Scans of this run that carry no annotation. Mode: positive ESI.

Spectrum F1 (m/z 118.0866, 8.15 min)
strong (>30%): 118.086
medium (5-30%): 76.933 100.110

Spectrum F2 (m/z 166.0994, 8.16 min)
strong (>30%): 124.088 166.099
medium (5-30%): 107.062
weak (<5%): 84.043 84.059 108.066 111.112 122.087 124.060 125.066 125.085 126.073 148.086 149.097

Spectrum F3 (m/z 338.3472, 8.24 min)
strong (>30%): 81.068 97.099 139.110 156.114 170.155 171.099 181.157 182.086 240.235 253.174 278.983 303.314 321.254 321.330

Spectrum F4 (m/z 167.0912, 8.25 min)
strong (>30%): 124.087
medium (5-30%): 84.047 86.074 114.011 124.056 125.072 125.090 125.110
weak (<5%): 108.064

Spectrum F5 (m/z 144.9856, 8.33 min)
strong (>30%): 121.966
medium (5-30%): 85.038 104.048 131.960
weak (<5%): 102.064 123.953 126.093 130.022

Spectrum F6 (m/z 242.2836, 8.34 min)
strong (>30%): 242.287
medium (5-30%): 99.122 148.082 173.094 178.148 178.957 195.972 226.180

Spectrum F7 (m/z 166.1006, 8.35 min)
strong (>30%): 124.088 166.098
medium (5-30%): 83.061 125.082
weak (<5%): 84.044 107.059 110.083 123.090 136.090 138.092 147.049 149.083 150.071

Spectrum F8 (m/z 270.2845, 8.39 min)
strong (>30%): 270.283
medium (5-30%): 85.103 116.083 148.083 167.106 170.122 190.898 212.040 227.124 230.144
weak (<5%): 111.042 253.105 253.143 268.259

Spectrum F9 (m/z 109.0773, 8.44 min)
strong (>30%): 109.076
medium (5-30%): 77.038 82.067

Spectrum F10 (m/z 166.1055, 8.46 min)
strong (>30%): 124.088
medium (5-30%): 125.091 148.093
weak (<5%): 81.043 82.028 84.041 107.051 108.053 109.085 125.076 127.053 148.076 149.070 151.017

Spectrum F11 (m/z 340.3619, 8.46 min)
strong (>30%): 340.363
medium (5-30%): 99.081 163.082 198.856 284.784 296.166 320.190 322.105 338.066 338.112

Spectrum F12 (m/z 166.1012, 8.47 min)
strong (>30%): 124.088 166.099
medium (5-30%): 125.086 148.087 150.070
weak (<5%): 84.039 85.047 107.061 108.065 120.081 123.039 123.093 126.099 149.071

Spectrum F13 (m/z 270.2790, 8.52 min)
strong (>30%): 270.279
medium (5-30%): 148.088 230.140
weak (<5%): 82.946 113.061 123.089 124.168 169.014 198.099 213.116 216.102 225.959 228.121 252.138

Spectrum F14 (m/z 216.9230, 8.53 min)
strong (>30%): 80.950
medium (5-30%): 80.934 82.948 90.975 109.064 133.928 160.096 162.104 174.098 175.089 180.904 198.066

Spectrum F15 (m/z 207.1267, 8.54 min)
strong (>30%): 165.111 207.125
medium (5-30%): 83.059 119.060 136.045 148.090 150.064 163.833 165.080 166.094 167.097
weak (<5%): 85.038

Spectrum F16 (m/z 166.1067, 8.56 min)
strong (>30%): 124.087
medium (5-30%): 84.044 107.060 125.068 125.090 148.078
weak (<5%): 81.042 95.050 122.077 123.098 126.077 127.010 151.009 152.000

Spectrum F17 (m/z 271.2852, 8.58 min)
strong (>30%): 230.140 231.118 260.216 264.976 271.283
medium (5-30%): 124.084 132.075 140.947 148.087 184.885 188.000 204.093 208.050 230.085

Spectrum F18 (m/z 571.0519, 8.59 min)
strong (>30%): 300.293 568.569 571.053
medium (5-30%): 81.031 152.006 157.099 175.141 215.149 244.169 258.165 273.191 282.278 285.211 568.858

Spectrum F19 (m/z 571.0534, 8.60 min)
strong (>30%): 571.057
medium (5-30%): 81.030 117.092 175.135 184.885 186.125 218.932 233.179 267.181 300.286 313.696 319.108 336.928 568.570

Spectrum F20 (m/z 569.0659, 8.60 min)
strong (>30%): 117.091 157.103 186.117 282.280 284.302 284.802 300.289 305.868 566.897 567.367
medium (5-30%): 90.978 191.012 226.955 427.316

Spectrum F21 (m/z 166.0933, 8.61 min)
strong (>30%): 124.087
medium (5-30%): 107.061 123.093 125.074 148.086
weak (<5%): 83.059 84.044 107.002 126.081 139.089 148.063 149.069 149.095

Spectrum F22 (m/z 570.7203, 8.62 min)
strong (>30%): 570.718
medium (5-30%): 81.031 117.090 184.890 215.144 233.173 244.164 273.188 282.274 300.291 342.766 399.676 568.569
weak (<5%): 313.203

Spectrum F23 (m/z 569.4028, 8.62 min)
strong (>30%): 81.030 117.092 175.136 186.120 300.291
medium (5-30%): 158.966 186.884 215.147 305.871 310.297 325.218 390.259 409.281 501.192

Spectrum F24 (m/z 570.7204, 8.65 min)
strong (>30%): 570.720
medium (5-30%): 186.125 215.145 233.171 244.169 273.191 300.293 336.926 568.564
weak (<5%): 186.107 271.282 312.322 563.387 569.220

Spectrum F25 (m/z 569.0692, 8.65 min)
strong (>30%): 81.031 175.132 186.126 233.181 244.164 282.277 300.288 302.212 310.311 555.391 566.566
medium (5-30%): 190.019 255.161 297.045

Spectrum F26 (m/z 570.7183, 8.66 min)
strong (>30%): 568.576 570.720
medium (5-30%): 117.090 175.133 186.125 244.167 248.140 273.193 282.275 300.296 371.240 545.361 564.386 567.865

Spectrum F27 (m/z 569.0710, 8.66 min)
strong (>30%): 81.034 90.975 117.091 157.104 184.890 186.121 215.145 282.280 300.288 312.327 389.252 494.261 563.391 565.571

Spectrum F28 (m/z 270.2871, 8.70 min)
strong (>30%): 105.010 135.005 148.087 165.052 184.889 189.114 211.124 215.126 224.129 227.158 228.124 230.098 230.136 255.121

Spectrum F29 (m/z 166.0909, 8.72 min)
strong (>30%): 124.086
medium (5-30%): 84.044 107.060 125.087 148.088
weak (<5%): 81.042 83.062 101.870 124.028 125.070 147.091 149.069 150.060 151.100

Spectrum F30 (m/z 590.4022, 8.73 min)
strong (>30%): 587.549 588.393 590.398
medium (5-30%): 117.089 123.042 184.891 215.141 244.166 322.703 335.178 352.817 467.318 588.556 588.876

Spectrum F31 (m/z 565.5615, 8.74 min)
strong (>30%): 226.951 282.275 310.316
medium (5-30%): 81.033 89.061 251.199 283.279 299.305 300.289 311.302 327.337 516.677 562.383 563.377

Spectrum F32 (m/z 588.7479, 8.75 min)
strong (>30%): 81.031 117.090 144.079 168.036 205.152 248.160 268.181 289.322 305.713 331.170 344.903 389.223 478.991 553.392

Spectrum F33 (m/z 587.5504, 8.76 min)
strong (>30%): 587.548
medium (5-30%): 80.948 117.090 175.133 184.884 186.124 215.151 226.952 233.042 233.172 244.158 468.769 532.734
weak (<5%): 184.074

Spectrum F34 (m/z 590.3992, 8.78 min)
strong (>30%): 587.550 588.550 590.400
medium (5-30%): 81.030 117.089 175.135 186.122 215.144 588.395
weak (<5%): 184.886 273.192 310.308 505.334 587.429

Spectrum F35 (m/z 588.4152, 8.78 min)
strong (>30%): 101.093 117.091 175.112 175.130 186.123 215.144 233.170 244.169 273.181 313.195 505.092 525.325 527.448 582.739

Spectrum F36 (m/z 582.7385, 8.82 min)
strong (>30%): 117.091 175.132 184.888 233.176 263.955 371.244 380.748
medium (5-30%): 87.046 135.100 144.080 197.114 244.172 251.037 503.333

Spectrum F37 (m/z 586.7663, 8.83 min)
strong (>30%): 81.030 117.090 175.137 176.134 186.125 215.138 244.165 291.213 302.206 336.944 371.241 447.290 583.378 583.904

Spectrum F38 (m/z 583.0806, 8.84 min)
strong (>30%): 80.952 115.078 157.121 206.142 215.148 228.820 243.921 244.165 291.224 310.832 325.318 371.244 408.762 581.345

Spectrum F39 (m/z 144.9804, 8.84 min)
strong (>30%): 121.965 144.982
medium (5-30%): 131.962
weak (<5%): 86.045 87.019 133.963

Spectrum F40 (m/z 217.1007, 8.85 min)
strong (>30%): 80.946 90.975 118.088 150.129 163.059 176.055
medium (5-30%): 157.086

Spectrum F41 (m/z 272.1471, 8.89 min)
strong (>30%): 148.089 230.145 270.283
medium (5-30%): 114.093 146.069 149.071 163.111 226.896 229.150 231.140 254.138 254.239 270.330

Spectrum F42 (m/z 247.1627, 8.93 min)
strong (>30%): 124.087 247.165
medium (5-30%): 97.072 124.049 143.941 148.086 189.113 205.141 218.141
weak (<5%): 80.946 161.092 166.098 206.018 207.146

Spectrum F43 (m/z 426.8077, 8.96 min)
strong (>30%): 87.974 90.975 147.995 161.094 165.088 181.085 184.882 187.111 226.955 252.885 351.125 369.344 408.190 425.217

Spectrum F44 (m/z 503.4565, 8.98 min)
strong (>30%): 184.890 457.284 501.296 501.331 503.463
medium (5-30%): 100.118 135.002 144.070 173.083 216.918 295.896 330.943 357.190 412.281

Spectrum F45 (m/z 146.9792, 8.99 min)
strong (>30%): 123.964 146.981
medium (5-30%): 104.043 124.010 130.022
weak (<5%): 121.964 122.055 124.971 125.938 125.967 133.959 134.954

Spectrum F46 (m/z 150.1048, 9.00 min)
strong (>30%): 150.102
medium (5-30%): 82.943 108.082 109.066 109.076 111.076 120.054 123.093 134.074
weak (<5%): 90.976

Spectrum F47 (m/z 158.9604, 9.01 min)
strong (>30%): 90.977
medium (5-30%): 100.043 157.080
weak (<5%): 118.999

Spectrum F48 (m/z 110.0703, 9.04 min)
strong (>30%): 110.071
medium (5-30%): 97.010 106.014

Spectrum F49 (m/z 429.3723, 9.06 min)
strong (>30%): 90.976 226.948 427.302 429.369
medium (5-30%): 163.085 163.108 165.091 177.096 190.957 191.021 191.107 233.152 427.194 427.248

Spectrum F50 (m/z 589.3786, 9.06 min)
strong (>30%): 587.549
medium (5-30%): 87.042 589.385
weak (<5%): 190.905 226.950 235.946 284.101 311.150 364.004 548.350 574.409 586.297 587.402 587.446

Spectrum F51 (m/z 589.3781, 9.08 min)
strong (>30%): 587.545
weak (<5%): 87.048 90.979 97.064 184.886 235.961 263.966 264.257 295.871 305.940 310.303 398.908 459.906 494.898

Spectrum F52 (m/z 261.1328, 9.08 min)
strong (>30%): 261.130
medium (5-30%): 137.033 147.100 153.810 158.964 161.099 163.118 192.014 193.083 220.133
weak (<5%): 90.973 126.029 148.008 178.056

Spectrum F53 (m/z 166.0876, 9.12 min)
strong (>30%): 124.086
medium (5-30%): 107.059 125.083 148.085
weak (<5%): 123.090 126.064 139.082

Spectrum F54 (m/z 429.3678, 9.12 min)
strong (>30%): 90.977 165.092 226.949 427.301 429.370
medium (5-30%): 81.073 157.016 158.961 175.957 186.104 213.979 427.164 427.220 427.360

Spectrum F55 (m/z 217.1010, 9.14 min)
strong (>30%): 217.104
medium (5-30%): 80.948 90.978 135.094
weak (<5%): 87.980 120.984 136.089 139.108 158.097 175.083 176.108 198.094

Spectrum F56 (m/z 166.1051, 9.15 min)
strong (>30%): 124.086
medium (5-30%): 107.060 125.071 125.091
weak (<5%): 81.041 84.043 126.078 148.084 149.068 149.084

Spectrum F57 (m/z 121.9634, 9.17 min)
strong (>30%): 121.965
medium (5-30%): 83.058 107.063 114.985

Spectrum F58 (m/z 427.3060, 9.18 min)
strong (>30%): 427.305
medium (5-30%): 90.974 97.104 149.025 165.090 179.064 179.143 205.084 217.200 226.954 292.167 313.151 402.094 425.240

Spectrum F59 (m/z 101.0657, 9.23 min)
strong (>30%): 83.085

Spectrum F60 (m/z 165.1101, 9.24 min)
strong (>30%): 124.087 165.114
medium (5-30%): 84.044 148.088
weak (<5%): 126.055 147.059 149.071 149.092 150.072

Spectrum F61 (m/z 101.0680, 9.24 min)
strong (>30%): 101.071
medium (5-30%): 83.083

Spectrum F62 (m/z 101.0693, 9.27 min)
strong (>30%): 101.070
weak (<5%): 83.026

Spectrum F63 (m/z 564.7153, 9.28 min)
strong (>30%): 158.964 226.953 561.326 562.333
medium (5-30%): 190.021 282.280 294.934 300.303 311.312 352.790 561.260 561.535 562.281 564.723

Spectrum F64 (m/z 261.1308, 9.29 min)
strong (>30%): 261.131
medium (5-30%): 85.030 90.976 91.983 109.075 125.087 158.960 161.098 193.994 202.134 204.075 218.124 256.890 259.113

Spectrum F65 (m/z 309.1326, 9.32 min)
strong (>30%): 309.131
medium (5-30%): 135.094 161.979 163.072 190.909 195.969 240.966 242.845 243.095 249.075 251.115 262.948 263.936 307.157

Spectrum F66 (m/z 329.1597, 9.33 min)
strong (>30%): 90.977 329.159
medium (5-30%): 124.037 124.086 137.063 148.084 158.964 165.116 183.140 203.033 207.132 231.131 327.148 327.385

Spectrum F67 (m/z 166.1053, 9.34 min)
strong (>30%): 124.087
medium (5-30%): 84.045 125.077 148.087 150.065
weak (<5%): 80.946 81.041 84.061 107.010 107.060 127.065 147.091 149.090 151.011

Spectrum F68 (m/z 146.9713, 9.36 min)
strong (>30%): 123.964
medium (5-30%): 133.961
weak (<5%): 87.019 119.089 121.967 124.970 132.962

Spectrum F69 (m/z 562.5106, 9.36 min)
strong (>30%): 158.965 226.950 264.268 282.279 559.385 559.521 560.384 560.524
medium (5-30%): 90.977 310.316 513.366 515.323 544.507 559.867

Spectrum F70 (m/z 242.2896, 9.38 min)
strong (>30%): 85.099 86.990 90.978 117.990 122.006 135.988 144.080 157.079 175.088

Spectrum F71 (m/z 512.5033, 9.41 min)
strong (>30%): 195.972 263.958 282.281 399.953 494.491 510.397 512.498
medium (5-30%): 158.967 209.184 235.965 244.844 266.279 331.931 453.224

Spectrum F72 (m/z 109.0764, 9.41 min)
strong (>30%): 109.076
weak (<5%): 97.010

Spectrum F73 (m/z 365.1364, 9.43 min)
strong (>30%): 226.950 365.142
medium (5-30%): 90.974 123.039 135.121 158.964 166.928 170.028 184.986 227.184 237.111 304.095 363.176 363.215

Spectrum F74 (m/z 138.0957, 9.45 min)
strong (>30%): 97.072 110.064 110.098 121.042 121.075

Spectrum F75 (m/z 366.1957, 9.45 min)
strong (>30%): 79.056 80.946 85.030 123.042 139.039 150.088 163.076 164.068 223.095 279.157 307.159 309.202 311.196 364.194

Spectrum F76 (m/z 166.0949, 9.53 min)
strong (>30%): 124.087 166.097
medium (5-30%): 125.077 148.084
weak (<5%): 85.042 87.047 107.062 124.053 125.044 126.076 126.108 148.062 149.077

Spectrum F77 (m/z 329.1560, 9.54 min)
strong (>30%): 90.977 329.156
medium (5-30%): 105.003 136.050 148.094 153.087 175.088 207.124 215.055 248.069 283.155 289.114 293.212 327.373

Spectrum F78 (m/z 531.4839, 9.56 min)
strong (>30%): 531.486
medium (5-30%): 226.953
weak (<5%): 90.975 137.055 158.968 190.019 227.951 361.973 382.995 427.268 431.368 436.934 447.349 529.375

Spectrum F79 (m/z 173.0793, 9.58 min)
strong (>30%): 173.079
medium (5-30%): 99.054 130.064 132.071 158.070

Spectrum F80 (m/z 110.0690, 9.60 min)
strong (>30%): 110.072
weak (<5%): 97.009 106.012

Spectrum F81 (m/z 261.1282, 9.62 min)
strong (>30%): 261.131
medium (5-30%): 87.965 90.977 104.010 126.027
weak (<5%): 128.991 161.096 165.961 178.012 206.118 218.132 242.190

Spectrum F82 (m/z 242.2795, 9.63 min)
strong (>30%): 85.103 87.976 90.973 107.967 172.977 174.997 179.040 184.896 195.970 198.960 213.983 227.091 228.144

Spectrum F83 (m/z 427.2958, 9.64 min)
strong (>30%): 90.977 226.951 425.322
medium (5-30%): 83.009 108.985 123.039 190.020 190.899 193.996 295.155 353.164 355.171 357.225 363.154

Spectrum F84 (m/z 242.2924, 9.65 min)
strong (>30%): 105.001 107.970 147.089 161.114 216.122 226.084
medium (5-30%): 173.988 184.985 195.972

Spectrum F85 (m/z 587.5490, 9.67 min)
strong (>30%): 587.550
medium (5-30%): 144.082 152.005 195.184 195.968 206.133 216.922 223.150 263.945 263.977 368.954 428.901 494.901 584.268

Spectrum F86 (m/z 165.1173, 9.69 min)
strong (>30%): 124.087
medium (5-30%): 83.059 123.091 125.082 148.087
weak (<5%): 106.068 107.032 126.072 137.110 147.091 149.080

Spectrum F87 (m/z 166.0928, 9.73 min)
strong (>30%): 124.087
medium (5-30%): 123.090 125.077 148.087
weak (<5%): 83.058 84.047 108.013 149.074 150.052

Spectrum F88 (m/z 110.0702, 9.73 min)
strong (>30%): 110.070
medium (5-30%): 106.016

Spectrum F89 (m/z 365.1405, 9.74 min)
strong (>30%): 226.952 365.138
medium (5-30%): 90.976 158.964 193.124 194.131 251.063 363.172 363.210
weak (<5%): 218.102 249.002 249.145 297.892 305.172

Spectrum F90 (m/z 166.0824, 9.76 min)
strong (>30%): 124.087
medium (5-30%): 84.043 107.060 125.078 148.086
weak (<5%): 85.075 96.078 108.046 109.065 109.081 122.085 148.052 149.081 151.009

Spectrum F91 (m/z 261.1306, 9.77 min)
strong (>30%): 261.132
medium (5-30%): 90.977 102.112 126.029 189.097 259.154
weak (<5%): 96.920 148.007 158.967 177.087 203.060 213.933 216.003 230.150

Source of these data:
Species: Homo sapiens
MS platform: impact
Material: feces
Method: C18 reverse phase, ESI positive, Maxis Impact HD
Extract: ethanol-water (9:1)
Time: day 24
Clinical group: healthy
Data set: Malawi Legume Study
